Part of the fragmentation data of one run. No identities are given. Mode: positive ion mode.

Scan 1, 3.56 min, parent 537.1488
[187.007, 9; 205.018, 62; 206.020, 4; 223.028, 100; 224.033, 9; 225.032, 2; 241.039, 95; 242.043, 12; 243.037, 2; 259.051, 15; 371.081, 41; 372.085, 10; 389.091, 22; 390.091, 6]

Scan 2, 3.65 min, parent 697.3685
[343.660, 2; 516.808, 1; 533.165, 1; 622.031, 2; 623.045, 1; 697.362, 100]

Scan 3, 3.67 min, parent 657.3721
[205.088, 2; 291.021, 1; 342.200, 2; 365.684, 1; 412.903, 2; 435.170, 1; 516.871, 1; 559.003, 1; 602.056, 1; 611.283, 1; 637.301, 1; 654.336, 2; 655.336, 2; 657.368, 100]

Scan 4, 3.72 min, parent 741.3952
[278.158, 3; 316.092, 3; 622.025, 5; 644.009, 3; 739.226, 3; 741.389, 100]

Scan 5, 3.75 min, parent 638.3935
[70.068, 12; 120.079, 13; 169.091, 7; 183.150, 10; 186.125, 19; 211.143, 19; 214.120, 20; 215.141, 100; 216.141, 11; 291.178, 9; 425.274, 26; 482.009, 8; 510.166, 7; 602.026, 20]

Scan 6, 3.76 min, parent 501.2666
[173.129, 5; 201.121, 5; 234.117, 5; 314.207, 4; 361.283, 4; 427.262, 4; 452.150, 4; 469.210, 4; 481.202, 4; 484.239, 4; 498.257, 19; 498.768, 6; 499.253, 6; 501.260, 100]

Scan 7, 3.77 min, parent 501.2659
[89.060, 3; 133.089, 5; 175.091, 2; 199.185, 4; 201.126, 3; 294.090, 2; 319.156, 2; 437.218, 2; 498.251, 11; 498.761, 5; 499.248, 4; 501.259, 100]

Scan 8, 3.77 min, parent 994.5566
[542.363, 4; 623.045, 4; 671.318, 6; 734.398, 4; 768.379, 100; 769.380, 57; 770.381, 10; 976.541, 4]

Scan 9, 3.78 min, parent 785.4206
[413.174, 8; 558.280, 5; 608.089, 5; 622.018, 6; 785.417, 100]

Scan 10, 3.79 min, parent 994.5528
[540.220, 5; 667.742, 5; 768.379, 100; 769.380, 24; 770.394, 10; 771.380, 4; 881.465, 5; 991.341, 5; 994.539, 38]

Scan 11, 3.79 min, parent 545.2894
[120.084, 7; 136.075, 6; 187.106, 7; 188.115, 5; 213.165, 5; 300.162, 7; 305.163, 7; 539.229, 6; 542.266, 5; 542.774, 6; 545.285, 100]

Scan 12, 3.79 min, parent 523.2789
[45.064, 17; 133.086, 18; 177.103, 20; 181.023, 20; 270.180, 23; 287.146, 18; 387.241, 21; 412.094, 17; 459.258, 22; 520.264, 100; 520.766, 80; 521.267, 55; 521.769, 17]

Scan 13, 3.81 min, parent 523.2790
[99.046, 1; 133.086, 4; 177.112, 1; 217.103, 3; 376.161, 1; 433.215, 1; 466.212, 2; 520.267, 10; 520.766, 8; 521.182, 1; 521.221, 2; 521.262, 4; 521.766, 1; 523.272, 100]

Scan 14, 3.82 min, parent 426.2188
[167.159, 4; 200.069, 4; 232.114, 4; 303.169, 4; 367.106, 5; 423.713, 7; 426.215, 100]

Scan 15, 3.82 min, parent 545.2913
[89.061, 9; 120.084, 9; 159.094, 6; 246.099, 5; 287.159, 9; 322.975, 6; 380.427, 6; 454.049, 6; 480.653, 5; 542.264, 6; 543.132, 6; 543.236, 7; 543.280, 6; 545.287, 100]

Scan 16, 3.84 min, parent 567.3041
[111.045, 2; 120.079, 3; 187.109, 2; 206.895, 2; 239.155, 2; 320.138, 3; 325.125, 2; 393.211, 3; 416.200, 2; 521.196, 2; 564.299, 12; 564.795, 12; 565.294, 7; 567.298, 100]

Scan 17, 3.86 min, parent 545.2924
[89.060, 2; 113.061, 1; 133.088, 3; 217.106, 1; 243.124, 2; 261.136, 1; 331.183, 1; 349.185, 2; 542.274, 11; 542.774, 4; 543.222, 2; 543.278, 7; 543.786, 2; 545.286, 100]

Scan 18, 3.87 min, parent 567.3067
[70.067, 4; 89.061, 5; 101.073, 3; 133.087, 4; 177.113, 6; 180.102, 3; 339.168, 23; 340.169, 3; 424.255, 7; 539.221, 4; 564.287, 13; 564.796, 9; 565.285, 3; 567.298, 100]

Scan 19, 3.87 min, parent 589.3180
[197.131, 4; 262.131, 3; 283.122, 2; 405.190, 3; 448.387, 3; 477.228, 2; 521.053, 4; 553.268, 3; 586.298, 19; 586.806, 12; 587.319, 3; 589.313, 100]

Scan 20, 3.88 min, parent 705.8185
[86.097, 6; 120.081, 5; 130.068, 5; 136.076, 6; 182.080, 14; 234.125, 5; 286.142, 6; 360.847, 4; 446.152, 5; 558.740, 8; 622.049, 5; 644.013, 100; 645.022, 19; 646.014, 4]

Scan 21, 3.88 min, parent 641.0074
[86.102, 21; 338.008, 23; 595.277, 21; 602.023, 100; 638.249, 27; 640.999, 30]

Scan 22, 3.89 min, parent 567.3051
[86.098, 1; 89.062, 3; 101.071, 1; 133.086, 3; 177.112, 2; 243.124, 1; 327.198, 1; 339.168, 5; 452.250, 2; 564.294, 9; 564.793, 5; 565.294, 3; 565.791, 2; 567.298, 100]

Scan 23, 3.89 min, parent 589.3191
[70.067, 2; 89.060, 4; 133.086, 4; 261.134, 2; 263.138, 4; 342.199, 3; 393.214, 3; 426.162, 3; 543.163, 2; 543.443, 2; 586.306, 10; 586.806, 9; 587.301, 4; 589.312, 100]

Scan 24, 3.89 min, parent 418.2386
[86.098, 8; 159.093, 7; 167.100, 6; 193.101, 18; 215.111, 6; 216.124, 7; 256.103, 7; 275.146, 8; 293.153, 26; 294.158, 100; 295.166, 19; 299.134, 8; 374.180, 6; 418.240, 13]

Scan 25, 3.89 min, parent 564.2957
[89.061, 4; 133.087, 9; 217.104, 5; 261.129, 4; 263.105, 4; 305.160, 5; 340.188, 3; 389.275, 4; 393.212, 10; 437.236, 4; 438.238, 4; 485.113, 3; 546.171, 4; 564.291, 100]

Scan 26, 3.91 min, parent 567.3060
[87.043, 1; 89.060, 5; 99.045, 2; 133.087, 7; 177.111, 2; 243.122, 1; 283.173, 1; 305.160, 1; 339.169, 2; 375.201, 1; 564.287, 14; 564.794, 6; 565.290, 7; 567.298, 100]

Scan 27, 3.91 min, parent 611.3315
[89.060, 3; 133.086, 4; 220.121, 2; 287.140, 2; 328.188, 2; 350.184, 2; 545.301, 2; 589.973, 2; 608.320, 9; 608.815, 7; 609.324, 5; 609.824, 2; 611.326, 100]

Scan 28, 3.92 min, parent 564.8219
[89.061, 51; 133.086, 100; 138.065, 17; 155.071, 31; 177.112, 38; 195.124, 23; 199.094, 20; 217.103, 18; 221.135, 16; 239.149, 32; 243.122, 23; 287.150, 21; 393.212, 17; 547.711, 17]

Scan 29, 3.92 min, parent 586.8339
[89.058, 45; 133.088, 100; 173.081, 27; 195.125, 32; 217.106, 48; 287.147, 38; 331.175, 47; 393.211, 33; 419.227, 44; 433.202, 36; 437.235, 51; 549.270, 46; 568.286, 25; 578.320, 34]

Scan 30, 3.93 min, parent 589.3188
[89.061, 2; 131.071, 1; 133.087, 4; 178.119, 1; 217.109, 1; 243.120, 1; 356.224, 1; 437.239, 1; 578.326, 1; 586.304, 11; 586.807, 7; 587.308, 4; 587.814, 1; 589.312, 100]

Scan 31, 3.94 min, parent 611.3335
[89.061, 49; 131.071, 14; 133.088, 98; 177.112, 18; 221.137, 15; 228.139, 18; 239.151, 20; 287.152, 19; 303.089, 19; 330.160, 15; 466.093, 14; 608.315, 100; 608.815, 40; 609.324, 16]

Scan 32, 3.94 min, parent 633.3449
[89.063, 2; 133.086, 2; 243.124, 2; 295.160, 1; 305.155, 2; 521.060, 2; 567.302, 3; 589.309, 2; 622.035, 1; 623.035, 2; 630.331, 14; 630.836, 9; 631.326, 5; 633.337, 100]

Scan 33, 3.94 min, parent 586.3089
[89.060, 5; 111.048, 7; 133.087, 30; 177.115, 7; 215.147, 6; 217.107, 8; 283.175, 5; 287.148, 8; 437.244, 8; 513.954, 5; 525.290, 6; 583.193, 5; 584.220, 5; 586.303, 100]

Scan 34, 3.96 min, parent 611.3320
[87.044, 1; 89.060, 4; 133.087, 4; 177.114, 1; 229.155, 1; 419.228, 1; 437.246, 1; 554.297, 1; 600.336, 1; 608.316, 13; 608.821, 7; 609.319, 4; 609.822, 1; 611.325, 100]

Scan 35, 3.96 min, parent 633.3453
[89.061, 8; 133.087, 11; 195.122, 2; 301.153, 2; 371.226, 3; 567.811, 2; 612.148, 2; 622.018, 3; 627.757, 2; 630.329, 15; 630.833, 3; 631.332, 3; 631.843, 2; 633.338, 100]

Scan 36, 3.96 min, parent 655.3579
[133.085, 3; 177.115, 6; 229.154, 2; 312.156, 2; 331.171, 2; 608.284, 3; 651.424, 2; 652.266, 2; 652.338, 9; 652.847, 10; 653.278, 2; 653.340, 6; 653.841, 2; 655.352, 100]

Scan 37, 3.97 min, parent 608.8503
[89.061, 100; 131.070, 23; 133.088, 42; 177.115, 35; 217.112, 20; 239.149, 17; 305.159, 16; 349.194, 17; 385.139, 21; 393.201, 38; 437.231, 18; 481.263, 27; 569.318, 15; 600.327, 15]

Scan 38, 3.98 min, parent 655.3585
[86.099, 3; 89.062, 5; 133.087, 7; 221.145, 3; 229.163, 3; 283.178, 5; 415.260, 3; 481.263, 5; 617.220, 3; 642.339, 3; 652.339, 18; 652.850, 10; 653.357, 6; 655.350, 100]

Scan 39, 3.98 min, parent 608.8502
[87.046, 19; 89.061, 89; 133.087, 100; 177.113, 40; 239.148, 20; 269.141, 14; 283.178, 31; 287.152, 15; 288.155, 13; 305.163, 22; 331.175, 22; 375.199, 12; 481.272, 15; 607.211, 13]

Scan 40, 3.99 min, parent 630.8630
[89.061, 76; 133.088, 100; 177.113, 48; 221.139, 19; 243.125, 26; 261.138, 19; 287.146, 20; 327.196, 16; 349.183, 36; 393.210, 17; 428.155, 16; 611.248, 16; 622.343, 26; 628.398, 18]

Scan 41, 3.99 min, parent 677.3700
[89.062, 3; 133.086, 4; 283.177, 3; 585.308, 7; 611.328, 3; 611.825, 3; 622.028, 4; 655.635, 3; 674.269, 3; 674.356, 20; 674.859, 13; 675.248, 3; 675.364, 3; 677.364, 100]

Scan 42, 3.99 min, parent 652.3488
[89.061, 39; 133.086, 35; 146.095, 15; 155.071, 17; 219.123, 17; 287.143, 18; 374.249, 14; 391.197, 16; 399.171, 15; 440.285, 17; 500.266, 14; 623.762, 16; 649.316, 20; 652.343, 100]

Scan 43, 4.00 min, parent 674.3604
[89.060, 12; 133.084, 12; 136.076, 15; 166.088, 17; 228.134, 15; 229.155, 14; 247.109, 11; 258.157, 14; 261.136, 14; 301.150, 14; 305.153, 14; 458.240, 15; 462.152, 13; 674.355, 100]

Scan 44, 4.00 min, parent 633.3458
[89.061, 3; 133.087, 6; 177.115, 3; 195.128, 1; 199.096, 1; 243.124, 2; 287.148, 1; 376.203, 1; 481.266, 2; 630.328, 13; 630.831, 9; 631.327, 4; 631.839, 1; 633.338, 100]

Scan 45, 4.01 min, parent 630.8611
[87.045, 13; 89.060, 50; 133.086, 100; 155.079, 12; 177.115, 41; 239.147, 13; 261.137, 17; 287.154, 13; 305.155, 11; 331.177, 18; 349.178, 17; 437.237, 12; 481.265, 13; 622.025, 12]

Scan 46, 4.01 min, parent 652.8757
[87.046, 18; 89.056, 20; 133.088, 100; 134.089, 31; 177.115, 56; 221.139, 16; 239.149, 48; 269.141, 16; 349.179, 17; 393.217, 18; 526.292, 15; 644.361, 27; 650.214, 16; 651.364, 15]

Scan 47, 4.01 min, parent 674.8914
[89.060, 33; 133.087, 100; 177.116, 30; 349.188, 31; 371.225, 27; 375.200, 25; 415.247, 22; 419.225, 27; 464.253, 22; 557.927, 19; 622.019, 22; 665.188, 19; 667.890, 22; 673.189, 27]

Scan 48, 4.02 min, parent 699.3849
[243.135, 3; 331.180, 4; 437.232, 4; 579.989, 4; 633.330, 4; 644.013, 13; 656.315, 4; 688.379, 5; 689.418, 4; 696.312, 4; 696.366, 15; 696.865, 19; 697.392, 5; 699.377, 100]

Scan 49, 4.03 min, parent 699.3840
[87.046, 2; 89.060, 2; 133.088, 3; 173.080, 2; 229.157, 3; 349.181, 2; 595.336, 2; 644.011, 7; 653.170, 2; 688.897, 2; 696.369, 8; 696.869, 7; 697.368, 4; 699.377, 100]

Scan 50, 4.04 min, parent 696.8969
[133.088, 100; 177.113, 39; 226.951, 34; 239.151, 29; 261.133, 22; 283.192, 25; 327.137, 27; 331.174, 34; 398.077, 23; 459.306, 28; 466.677, 32; 526.300, 25; 678.848, 21; 695.361, 22]

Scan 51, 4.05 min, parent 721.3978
[175.097, 4; 247.113, 3; 263.144, 4; 373.185, 3; 437.243, 6; 456.279, 3; 655.352, 5; 684.229, 3; 711.424, 3; 718.376, 8; 718.876, 6; 718.906, 7; 719.383, 7; 721.389, 100]

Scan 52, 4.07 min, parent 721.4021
[133.086, 22; 155.067, 6; 177.114, 11; 215.146, 7; 221.139, 7; 416.169, 5; 456.280, 6; 622.029, 5; 710.387, 5; 718.377, 24; 718.885, 24; 719.386, 7; 719.812, 5; 721.393, 100]

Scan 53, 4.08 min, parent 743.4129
[133.088, 6; 305.159, 14; 449.652, 5; 481.257, 5; 489.302, 5; 602.350, 6; 644.018, 12; 740.327, 6; 740.383, 13; 740.901, 20; 741.133, 5; 741.392, 10; 743.404, 100]

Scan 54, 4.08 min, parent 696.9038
[87.047, 21; 89.060, 29; 133.088, 100; 155.074, 21; 177.116, 17; 305.160, 19; 327.171, 14; 331.175, 14; 381.049, 13; 432.173, 15; 608.383, 14; 688.878, 16; 695.237, 14; 695.401, 14]

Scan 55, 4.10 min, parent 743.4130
[133.087, 5; 177.117, 5; 305.159, 6; 419.218, 5; 552.314, 6; 600.272, 5; 603.764, 6; 637.072, 6; 644.003, 6; 725.797, 5; 732.909, 6; 740.898, 8; 741.413, 5; 743.404, 100]

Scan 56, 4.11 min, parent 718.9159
[89.062, 50; 116.070, 48; 133.087, 100; 177.111, 69; 239.152, 55; 268.169, 42; 349.183, 34; 408.690, 34; 437.240, 34; 554.824, 46; 644.028, 37; 679.429, 35; 710.904, 99; 717.356, 56]

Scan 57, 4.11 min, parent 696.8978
[87.047, 28; 89.061, 67; 133.086, 100; 177.110, 47; 199.104, 27; 221.137, 32; 331.175, 22; 357.172, 23; 357.223, 26; 539.227, 22; 574.860, 23; 600.297, 22; 665.142, 25]

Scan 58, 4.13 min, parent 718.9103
[89.062, 43; 133.087, 100; 155.082, 16; 177.114, 46; 199.101, 23; 211.145, 16; 443.201, 16; 565.789, 16; 622.024, 38; 631.440, 17; 647.783, 16; 710.396, 23]

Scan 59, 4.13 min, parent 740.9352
[89.061, 50; 133.086, 100; 177.112, 40; 239.155, 45; 261.136, 27; 265.165, 29; 437.228, 30; 594.818, 31; 644.014, 70; 645.009, 42; 709.616, 27; 732.422, 46; 733.419, 30; 738.239, 50]

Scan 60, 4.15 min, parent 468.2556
[110.074, 3; 176.075, 4; 224.088, 4; 262.050, 3; 271.148, 5; 285.160, 26; 286.162, 5; 343.048, 3; 343.132, 3; 343.167, 24; 343.661, 4; 344.174, 100; 345.177, 27; 346.180, 5]

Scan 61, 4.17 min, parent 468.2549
[125.083, 4; 156.078, 6; 180.105, 4; 210.091, 4; 211.127, 4; 212.132, 5; 225.140, 9; 242.953, 5; 271.147, 8; 285.157, 28; 343.168, 23; 344.172, 100; 345.178, 23; 468.251, 6]

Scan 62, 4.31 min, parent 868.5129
[180.097, 1; 303.169, 2; 641.367, 1; 643.995, 1; 866.488, 4; 868.506, 100]

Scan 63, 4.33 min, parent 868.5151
[868.506, 100]

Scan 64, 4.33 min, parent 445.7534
[144.090, 4; 273.220, 4; 300.158, 6; 361.946, 6; 399.334, 5; 403.033, 5; 412.882, 6; 423.169, 7; 430.331, 20; 431.329, 8; 435.845, 6; 445.747, 100]

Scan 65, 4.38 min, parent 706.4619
[171.025, 4; 171.154, 5; 355.041, 5; 366.210, 5; 464.976, 4; 468.166, 5; 556.117, 4; 592.029, 6; 622.028, 7; 644.008, 12; 658.687, 5; 706.453, 100]

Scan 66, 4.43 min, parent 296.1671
[96.082, 10; 110.061, 21; 124.077, 100; 125.083, 30; 136.077, 10; 164.072, 22; 180.102, 8; 211.125, 11; 225.140, 13; 270.139, 8; 271.149, 13; 283.142, 8; 285.162, 20; 286.161, 10]

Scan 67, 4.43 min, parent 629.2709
[343.167, 12; 381.116, 16; 383.124, 14; 399.123, 40; 400.125, 31; 480.226, 10; 506.199, 69; 507.200, 25; 508.207, 9; 524.207, 18; 591.312, 9; 613.302, 9; 622.031, 30; 629.266, 100]

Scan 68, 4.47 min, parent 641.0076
[477.035, 43; 504.167, 58; 602.029, 100; 638.239, 40; 641.000, 66]

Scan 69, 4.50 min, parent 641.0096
[457.147, 37; 498.108, 34; 602.019, 100; 603.040, 51; 622.023, 38; 641.006, 94]

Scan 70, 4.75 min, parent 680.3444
[192.104, 100; 193.106, 20; 204.102, 46; 220.099, 20; 264.089, 26; 301.157, 74; 317.185, 43; 327.170, 27; 343.168, 31; 389.171, 35; 411.154, 18; 429.168, 32; 492.252, 51; 554.252, 18]

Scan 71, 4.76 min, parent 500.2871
[380.332, 82; 381.335, 25; 382.346, 2; 383.351, 2; 500.281, 100]

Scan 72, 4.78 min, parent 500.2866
[380.332, 94; 381.336, 33; 382.340, 5; 500.281, 100]

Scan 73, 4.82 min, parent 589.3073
[299.142, 8; 343.168, 14; 346.196, 12; 348.207, 20; 392.195, 12; 405.208, 7; 406.213, 16; 421.237, 24; 422.239, 10; 464.219, 100; 465.224, 89; 466.231, 57; 467.238, 19; 589.302, 20]

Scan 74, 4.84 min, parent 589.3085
[299.139, 8; 346.193, 13; 348.208, 25; 392.197, 15; 405.207, 7; 406.212, 23; 421.238, 21; 422.240, 8; 447.218, 9; 464.219, 100; 465.225, 88; 466.231, 41; 467.237, 12; 589.303, 23]

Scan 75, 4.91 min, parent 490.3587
[121.067, 7; 161.134, 18; 255.214, 20; 256.213, 6; 273.222, 54; 274.226, 13; 383.295, 28; 384.300, 9; 412.323, 38; 413.322, 13; 430.332, 100; 431.334, 29; 472.341, 10; 490.354, 47]

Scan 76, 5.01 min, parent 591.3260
[343.165, 100; 344.173, 19; 395.224, 25; 413.240, 25; 414.240, 12; 431.246, 23; 467.239, 16; 468.242, 8; 493.194, 35; 494.199, 12; 511.200, 43; 512.204, 19; 529.209, 19; 591.318, 28]

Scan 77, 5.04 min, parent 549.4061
[115.089, 6; 290.924, 6; 411.228, 14; 413.239, 11; 429.233, 15; 433.098, 6; 447.240, 28; 448.252, 6; 454.310, 9; 496.352, 10; 509.194, 14; 510.186, 7; 527.195, 16; 549.402, 100]

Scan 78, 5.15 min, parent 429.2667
[145.100, 2; 147.116, 4; 197.135, 3; 205.123, 2; 239.178, 3; 257.099, 2; 353.244, 3; 371.271, 3; 409.206, 4; 427.214, 4; 429.261, 100]

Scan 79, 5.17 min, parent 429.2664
[91.055, 2; 93.071, 3; 245.159, 2; 312.076, 2; 353.249, 4; 354.259, 3; 402.893, 3; 409.210, 4; 427.241, 8; 429.261, 100]

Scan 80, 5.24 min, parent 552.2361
[395.227, 62; 413.236, 100; 414.244, 17; 431.249, 32; 432.253, 18; 447.244, 19; 449.254, 21; 493.195, 50; 494.196, 13; 511.202, 76; 512.211, 13; 527.201, 12; 529.214, 61; 530.217, 26]

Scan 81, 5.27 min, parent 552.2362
[395.228, 55; 396.232, 17; 413.236, 82; 414.241, 25; 431.245, 40; 432.250, 14; 449.257, 23; 493.196, 57; 494.194, 18; 511.204, 100; 512.202, 27; 529.214, 79; 530.220, 38; 547.221, 13]

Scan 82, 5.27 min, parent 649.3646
[192.104, 16; 218.121, 7; 234.114, 100; 235.115, 16; 236.125, 9; 343.164, 5; 357.276, 4; 359.195, 28; 360.199, 6; 381.181, 3; 399.191, 9; 524.268, 4; 529.214, 5; 591.314, 4]

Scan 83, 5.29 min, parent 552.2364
[395.228, 65; 396.229, 23; 413.237, 100; 414.246, 31; 431.247, 57; 432.252, 17; 449.256, 29; 493.191, 92; 494.191, 25; 511.205, 71; 512.204, 38; 529.214, 78; 530.219, 21; 547.217, 12]

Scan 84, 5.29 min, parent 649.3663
[192.101, 5; 218.117, 3; 234.114, 100; 235.118, 11; 236.130, 8; 299.176, 2; 301.151, 2; 343.165, 4; 359.197, 26; 399.192, 6; 453.311, 2; 467.240, 2; 524.273, 3; 591.324, 4]

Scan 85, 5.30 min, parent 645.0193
[234.114, 100; 235.111, 5; 359.197, 23; 381.188, 5; 413.236, 5; 454.853, 5; 511.208, 6; 524.266, 5; 533.190, 6]

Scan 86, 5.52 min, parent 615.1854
[115.963, 5; 215.144, 3; 357.287, 5; 493.186, 5; 529.204, 8; 550.234, 3; 556.163, 13; 615.181, 100]

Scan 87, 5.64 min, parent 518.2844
[395.227, 27; 396.231, 10; 413.238, 44; 414.240, 19; 431.247, 94; 432.251, 17; 433.254, 5; 449.258, 71; 450.261, 15; 451.257, 6; 467.270, 100; 468.268, 25; 469.278, 7; 485.277, 8]

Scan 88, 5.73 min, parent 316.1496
[124.075, 14; 180.104, 100; 181.108, 7; 232.933, 8; 240.056, 14; 254.067, 5; 258.094, 6; 308.716, 10; 314.344, 6]

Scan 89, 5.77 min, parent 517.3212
[121.102, 4; 144.100, 6; 255.210, 5; 365.314, 6; 429.231, 15; 430.232, 6; 447.242, 42; 448.244, 14; 449.247, 3; 463.291, 9; 465.254, 100; 466.260, 26; 467.263, 9; 493.231, 4]

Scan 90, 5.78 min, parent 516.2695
[161.140, 5; 262.266, 4; 427.217, 9; 429.232, 33; 445.227, 4; 447.240, 36; 448.245, 18; 449.243, 9; 463.290, 6; 465.251, 100; 466.257, 25; 467.264, 7; 493.259, 4; 494.245, 7]

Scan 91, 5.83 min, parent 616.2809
[136.923, 28; 213.969, 24; 395.230, 89; 413.234, 100; 414.246, 42; 431.245, 68; 475.999, 40; 477.994, 44; 493.199, 96; 511.202, 66; 512.217, 22; 513.200, 24; 540.003, 88; 558.020, 20]

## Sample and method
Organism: Homo sapiens
Mass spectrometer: maXis
Preparation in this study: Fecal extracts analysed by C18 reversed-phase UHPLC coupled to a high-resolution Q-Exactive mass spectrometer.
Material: feces
Clinical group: Crohn's disease
Title: IBD Severity Part 2 Human Samples
Keywords: Human, IBD, Fecal, Serum
